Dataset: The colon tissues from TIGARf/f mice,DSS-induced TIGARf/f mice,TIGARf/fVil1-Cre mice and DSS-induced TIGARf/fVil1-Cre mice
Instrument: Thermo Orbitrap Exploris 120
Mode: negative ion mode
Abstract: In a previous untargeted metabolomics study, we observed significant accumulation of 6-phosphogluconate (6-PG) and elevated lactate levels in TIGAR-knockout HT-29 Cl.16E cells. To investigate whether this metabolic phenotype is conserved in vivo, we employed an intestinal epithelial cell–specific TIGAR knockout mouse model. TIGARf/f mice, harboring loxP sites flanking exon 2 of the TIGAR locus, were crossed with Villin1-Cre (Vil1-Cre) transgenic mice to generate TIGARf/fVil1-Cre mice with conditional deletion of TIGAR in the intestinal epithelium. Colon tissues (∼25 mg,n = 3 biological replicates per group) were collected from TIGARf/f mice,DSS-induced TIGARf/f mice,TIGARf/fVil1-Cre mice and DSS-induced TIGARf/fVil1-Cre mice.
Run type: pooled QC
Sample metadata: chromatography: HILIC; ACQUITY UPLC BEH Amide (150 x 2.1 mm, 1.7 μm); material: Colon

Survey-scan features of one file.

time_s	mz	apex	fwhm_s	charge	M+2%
176	892.605	2.2e5	4	1	-
176	474.292	1.9e5	9	-	-
176	476.261	1.8e5	9	-	-
177	112.986	7.4e5	2	-	-
177	888.576	3.3e5	3	1	-
177	476.279	1.6e5	13	-	-
177	473.288	6.4e5	9	-	-
178	869.565	2.9e5	3	1	-
178	849.575	1.8e5	3	-	-
178	866.590	1.1e6	5	1	-
178	112.986	7.3e5	1	-	-
178	871.580	1.5e5	4	-	-
178	163.040	3.7e5	14	-	-
179	160.041	6.0e5	9	-	-
179	240.925	4.1e5	42	-	-
179	119.017	3.5e5	83	-	-
179	948.593	1.6e5	4	-	-
179	85.004	1.2e6	4	-	-
179	220.920	3.5e5	45	-	-
179	946.579	2.6e5	3	1	-
179	840.530	1.9e5	2	-	-
179	402.179	1.7e5	7	-	-
179	188.035	1.5e5	5	-	-
179	867.549	3.6e5	3	1	-
179	572.312	3.3e5	10	-	-
179	847.560	2.7e5	3	1	-
179	190.986	3.1e5	62	-	-
179	862.560	2.4e5	3	1	-
179	842.538	1.9e5	5	-	-
180	144.032	1.6e5	7	-	-
180	216.925	7.4e5	45	-	-
180	868.605	5.8e5	6	1	21
180	91.055	3.7e5	15	-	-
180	199.910	3.6e5	47	-	-
180	368.241	2.8e5	7	-	-
180	218.999	1.6e5	29	-	-
180	211.929	6.4e5	52	-	-
180	218.922	6.3e5	45	-	-
180	823.561	5.7e5	4	1	-
180	231.978	4.1e5	66	-	-
180	86.025	3.7e5	55	-	-
180	565.322	2.2e5	6	1	-
180	203.905	1.8e5	48	-	-
181	494.335	1.2e6	5	1	8
181	922.579	5.5e5	3	1	-
181	203.087	2.6e5	28	-	-
181	93.398	1.7e5	3	-	-
181	843.549	9.3e5	3	1	-
181	816.530	4.6e5	5	-	-
181	201.907	3.8e5	48	-	-
181	841.534	2.4e5	5	-	-
181	242.920	1.7e5	45	-	-
181	838.560	8.5e5	3	1	-
181	925.551	1.6e5	3	1	-
181	192.881	2.4e5	40	-	-
181	148.040	1.9e5	16	-	-
181	826.557	1.8e5	3	-	-
181	393.291	1.6e5	9	-	-
182	427.262	3.0e5	9	-	-
182	483.091	1.6e5	3	-	-
183	176.998	1.6e5	8	-	-
183	112.986	7.7e5	3	-	-
183	845.564	3.9e5	4	1	27
183	924.593	2.9e5	3	1	23
183	812.545	3.9e5	4	1	-
183	825.576	2.8e5	3	1	-
183	142.087	1.6e5	8	-	-
184	818.538	2.5e5	7	-	-
184	211.059	1.8e5	12	-	-
184	158.061	1.5e5	11	-	-
184	85.004	1.2e6	4	-	-
184	220.996	4.4e5	73	-	-
184	392.964	2.4e5	47	-	-
184	130.059	1.7e5	8	-	-
184	845.610	1.6e5	4	1	-
185	112.986	7.4e5	5	-	-
185	119.947	7.0e5	20	-	-
185	817.534	2.7e5	9	-	-
185	214.033	2.0e5	11	-	-
186	112.040	1.8e5	5	-	-
186	790.515	1.5e5	4	-	-
186	814.560	1.1e6	3	1	-
186	898.579	2.9e5	3	1	-
186	359.014	2.2e5	56	-	-
186	310.967	2.0e5	9	-	-
186	415.114	1.5e5	7	-	-
186	819.549	5.5e5	4	1	-
186	202.018	1.5e5	5	-	-
187	792.530	3.1e5	4	-	-
187	309.069	2.4e5	3	-	-
187	287.045	1.5e5	12	-	-
187	799.561	3.0e5	3	1	28
187	180.016	2.2e5	4	-	-
187	214.904	1.7e5	50	-	-
187	748.528	2.6e5	3	1	-
187	173.971	1.5e5	50	-	-
187	793.535	3.0e5	5	1	-
187	175.865	2.3e5	35	-	-
187	802.558	1.8e5	3	1	-
188	746.513	3.7e5	3	1	-
188	790.560	8.6e5	4	1	15
188	196.875	1.6e5	43	-	-
188	116.929	1.2e6	9	-	-
188	85.004	1.0e6	1	-	-
188	788.545	5.3e5	4	1	-
189	204.000	2.8e5	46	-	-
189	112.986	7.0e5	4	-	-
189	132.868	4.9e5	29	-	-
189	159.103	1.9e5	8	-	-
189	791.519	1.6e5	5	-	-
189	210.931	4.2e5	28	-	-
189	149.024	2.5e5	10	-	-
189	722.513	3.5e5	3	1	-
190	212.927	2.9e5	35	-	-
190	85.004	1.1e6	3	-	-
190	283.029	2.6e5	60	-	-
190	762.530	2.5e5	3	-	-
190	197.930	1.7e5	18	-	-
191	94.925	1.6e5	12	-	-
191	187.885	1.6e5	27	-	-
191	383.983	1.5e5	45	-	-
191	121.030	1.2e6	5	1	-
191	203.033	1.6e5	5	-	-
192	192.959	8.7e5	46	-	-
192	92.928	2.3e5	31	-	-
192	89.024	6.8e5	3	-	-
192	189.004	1.5e5	4	-	-
192	117.019	3.9e5	4	-	-
192	199.022	2.7e5	4	-	-
193	201.997	2.6e5	3	-	-
193	213.906	2.1e5	36	-	-
193	170.887	2.0e5	28	-	-
193	118.970	1.6e5	31	-	-
193	764.520	1.5e5	2	-	-
193	143.991	1.1e6	43	-	-
193	119.947	8.9e5	11	-	-
193	122.976	8.8e5	2	-	-
193	275.009	2.9e5	4	-	-
193	231.944	2.1e5	33	-	-
193	121.944	3.0e5	30	-	-
193	220.873	2.8e5	31	-	-
193	177.862	2.4e5	41	-	-
193	762.506	2.2e5	2	1	-
194	218.877	8.7e5	32	-	-
194	116.973	4.3e5	33	-	-
194	274.962	1.6e5	13	-	-
194	456.995	1.7e5	31	-	-
194	266.915	4.3e5	31	-	-
194	194.956	3.3e5	39	-	-
194	167.837	2.1e5	14	-	-
194	225.927	1.3e6	30	-	-
194	116.929	9.5e5	6	-	-
194	222.952	7.2e5	41	-	-
194	184.010	6.8e5	97	-	-
194	301.981	2.9e5	43	-	-
196	217.878	8.4e5	18	-	-
196	219.875	3.4e5	9	-	-
196	125.892	1.9e5	12	-	-
197	216.781	3.3e5	21	-	-
197	476.278	2.4e5	10	1	-
197	485.013	2.2e5	4	-	-
197	185.000	1.9e5	4	-	-
197	241.802	1.7e5	12	-	-
197	296.885	7.9e5	2	-	-
197	434.003	4.9e5	3	-	-
197	254.915	4.6e5	3	-	-
197	344.929	4.2e5	3	-	-
197	171.834	3.8e5	22	-	-
197	295.883	3.4e5	3	-	-
197	173.882	3.1e5	10	-	-
197	518.981	2.6e5	4	-	-
197	198.853	2.4e5	17	-	-
197	290.891	2.4e5	3	-	-
197	164.015	2.3e5	3	-	-
197	420.983	2.3e5	3	1	56
197	137.007	2.2e5	2	-	-
197	310.979	2.2e5	3	-	-
197	292.887	2.1e5	3	-	-
197	212.786	1.8e5	21	-	-
197	284.953	1.8e5	3	-	-
197	800.001	1.8e5	2	-	-
197	346.924	1.7e5	3	-	-
197	426.931	1.7e5	2	-	-
197	213.883	1.6e5	7	-	-
197	387.032	1.6e5	2	-	-
197	535.033	1.3e6	2	1	15
197	298.882	9.7e5	2	1	70
197	278.959	9.6e5	3	-	-
197	364.999	9.4e5	3	1	17
197	421.934	7.6e5	2	-	-
197	327.044	6.9e5	2	-	-
197	546.989	6.5e5	2	1	51
197	403.010	6.5e5	4	1	-
197	279.957	6.5e5	3	-	-
197	255.912	6.2e5	3	-	-
197	79.957	5.2e5	3	-	-
197	422.932	5.1e5	2	-	-
197	425.012	5.1e5	2	-	-
197	529.017	5.0e5	2	-	-
197	427.986	4.8e5	3	-	-
197	280.954	4.1e5	3	-	-
197	699.059	4.0e5	2	-	-
197	431.029	3.5e5	3	-	-
197	281.934	3.4e5	3	-	-
197	613.994	3.4e5	2	-	-
197	551.007	3.3e5	2	-	-
197	263.970	3.3e5	4	-	-
197	296.963	3.1e5	4	-	-
197	442.984	3.1e5	3	-	-
197	677.077	3.0e5	2	-	-
197	256.911	2.9e5	3	-	-
197	715.026	2.8e5	2	-	-
197	507.015	2.8e5	3	-	-
197	164.018	2.5e5	3	-	-
197	308.983	2.3e5	3	-	-
197	635.985	2.3e5	2	-	-
197	737.016	2.2e5	2	-	-
197	262.905	2.2e5	3	-	-
197	260.909	2.2e5	3	-	-
197	424.932	2.1e5	2	-	-
197	405.985	2.0e5	4	-	-
197	257.909	1.9e5	2	-	-
197	299.937	1.8e5	4	-	-
197	443.983	1.8e5	2	-	-
197	136.892	1.8e5	3	-	-
197	154.875	1.7e5	3	-	-
197	491.962	1.7e5	4	-	-
197	308.005	1.7e5	3	-	-
197	226.869	1.7e5	5	-	-
197	444.980	1.7e5	2	-	-
197	589.017	1.6e5	2	-	-
197	283.929	1.6e5	3	-	-
197	592.992	1.5e5	2	-	-
197	286.950	1.5e5	3	-	-
197	159.870	1.5e5	2	-	-
198	318.908	7.1e5	2	-	-
198	134.895	5.7e5	3	-	-
198	323.982	5.2e5	4	-	-
198	326.957	5.2e5	4	-	-
198	620.011	5.1e5	3	-	-
198	721.041	4.8e5	2	1	23
198	220.985	4.1e5	3	-	-
198	305.031	3.8e5	3	-	-
198	406.984	2.8e5	3	-	-
198	302.877	2.4e5	2	-	-
198	449.951	2.0e5	2	-	-
198	327.025	2.0e5	4	-	-
198	345.926	1.7e5	2	-	-
198	806.018	1.7e5	2	-	-
198	513.033	1.7e5	2	-	-
198	282.931	1.7e5	3	-	-
198	161.867	1.6e5	2	-	-
198	409.028	1.6e5	4	-	-
198	146.863	4.9e5	22	-	-
198	317.910	3.8e5	3	-	-
198	214.783	3.3e5	21	-	-
198	153.982	3.2e5	5	-	-
198	224.871	2.9e5	8	-	-
198	319.906	2.2e5	3	-	-
198	468.129	2.2e5	2	-	-
198	378.966	1.6e5	4	-	-
198	190.859	9.5e5	27	-	-
198	171.885	9.2e5	16	-	-
198	144.866	8.0e5	22	-	-
198	112.986	6.9e5	7	-	-
198	192.856	5.8e5	27	-	-
198	163.840	5.1e5	33	-	-
198	206.975	2.2e5	28	-	-
199	257.078	4.0e5	3	1	-
199	249.088	2.5e5	3	-	-
200	85.004	1.2e6	2	-	-
200	176.981	1.9e5	11	-	-
201	202.072	7.6e5	3	1	-
201	112.040	2.3e5	3	-	-
201	195.933	4.3e5	11	-	-
201	197.906	2.8e5	9	-	-
202	85.004	9.6e5	2	-	-
202	119.947	7.7e5	9	-	-
202	164.840	1.5e5	16	-	-
202	246.895	2.4e5	8	-	-
202	305.023	1.6e5	10	-	-
202	191.858	2.9e5	17	-	-
202	167.878	3.1e5	108	-	-
203	189.862	3.7e5	18	-	-
203	127.999	1.8e5	3	-	-
203	182.930	1.7e5	27	-	-
203	162.843	1.6e5	15	-	-
203	198.908	1.9e5	10	-	-
204	247.892	7.6e5	9	-	-
204	85.004	1.2e6	2	-	-
204	218.877	8.6e5	17	-	-
204	266.915	4.0e5	8	-	-
204	127.999	2.0e5	3	-	-
205	220.873	2.8e5	17	1	-
209	134.895	3.0e5	8	-	-
209	119.947	4.7e5	3	-	-
209	161.009	1.7e5	5	-	-
211	226.072	4.0e5	10	-	-
211	154.051	3.9e5	10	-	-
211	124.040	2.9e5	11	-	-
212	129.056	3.6e5	4	-	-
212	218.778	1.5e5	24	-	-
212	171.831	2.6e5	7	-	-
213	169.834	8.0e5	12	-	-
213	165.837	5.0e5	31	-	-
213	173.831	4.6e5	22	-	-
213	115.040	3.8e5	7	1	-
213	408.114	3.0e5	3	1	-
213	116.929	2.7e5	8	-	-
213	175.828	1.7e5	22	-	-
213	176.826	6.9e5	23	-	-
213	303.233	4.5e5	2	1	-
214	85.004	1.1e6	1	-	-
215	281.249	1.1e6	4	1	-
215	234.914	1.8e5	3	-	-
215	123.902	4.1e5	14	-	-
215	221.801	3.0e5	6	-	-
215	555.273	3.1e5	2	1	-
216	191.083	3.1e5	2	1	-
216	305.107	2.6e5	11	-	-
216	225.796	2.3e5	7	-	-
216	418.096	8.2e5	4	1	-
216	279.233	6.3e5	2	1	-
216	223.798	3.9e5	6	-	-
216	278.078	1.9e5	3	-	-
216	425.104	1.7e5	2	-	-
216	421.110	1.5e5	3	-	-
216	556.304	2.3e5	2	1	-
216	204.124	1.9e5	3	-	-
217	124.972	2.5e5	4	-	-
217	458.348	1.5e5	2	-	-
217	552.273	6.1e5	2	1	-
218	509.288	1.7e5	2	1	-
218	253.217	3.5e5	4	1	-
218	266.915	1.9e5	5	-	-
219	244.897	3.2e5	5	-	-
219	759.566	1.7e5	4	1	-
219	530.288	1.5e5	2	1	-
219	506.289	4.6e5	4	1	-
219	219.875	1.6e5	5	-	-
219	247.892	4.4e5	5	-	-
219	467.301	3.8e5	4	-	-
219	211.947	3.7e5	8	-	-
220	407.280	7.8e5	4	1	4
220	218.877	6.7e5	5	-	-
220	175.828	1.8e5	6	-	-
220	212.786	1.7e5	5	-	-
220	210.950	2.9e5	8	-	-
220	198.904	1.6e5	5	-	-
220	173.882	1.5e5	5	-	-
220	190.859	7.5e5	5	-	-
220	144.866	5.9e5	5	-	-
220	163.840	5.9e5	6	-	-
220	171.885	4.4e5	5	-	-
220	146.863	4.2e5	5	-	-
220	483.273	3.7e5	2	1	-
220	217.878	3.6e5	5	-	-
220	761.581	1.8e5	4	-	-
221	199.850	1.3e6	6	1	40
221	165.837	5.5e5	6	-	-
221	192.856	4.9e5	5	-	-
221	216.781	2.8e5	5	-	-
221	218.778	1.6e5	5	-	-
221	216.880	1.1e6	5	-	-
221	214.783	3.1e5	5	-	-
221	220.873	2.2e5	5	-	-
221	176.826	7.6e5	7	-	-
221	227.202	5.5e5	3	1	-
222	189.067	4.2e5	2	1	-
222	112.051	1.9e5	2	-	-
222	85.004	1.1e6	4	-	-
222	325.065	5.6e5	3	1	-
222	153.031	2.6e5	2	-	-
222	152.035	2.6e5	3	1	-
222	357.055	1.8e5	3	1	-
222	328.040	1.6e5	2	-	-
222	301.021	1.5e5	2	-	-
223	111.020	7.6e5	3	1	-
223	110.025	5.1e5	3	1	8
223	367.045	1.8e5	2	-	-
223	116.929	2.7e5	3	-	-
223	302.066	1.2e6	3	1	32
223	326.111	1.1e6	3	1	-
223	94.981	4.6e5	15	-	-
223	82.277	2.8e5	1	-	-
223	329.085	1.7e5	2	-	-
224	112.052	1.0e6	2	1	-
224	112.986	1.1e6	15	-	-
224	81.947	3.6e5	1	-	-
224	428.086	5.7e5	12	1	-
225	169.834	1.1e6	9	-	-
225	87.009	5.5e5	1	-	-
225	79.609	1.9e5	2	-	-
225	112.986	1.0e6	3	-	-
225	167.837	8.3e5	9	-	-
225	759.421	2.7e5	4	1	-
225	82.059	2.7e5	4	-	-
225	819.524	1.9e5	3	1	-
225	256.888	1.5e5	2	-	-
225	565.362	5.0e5	3	1	-
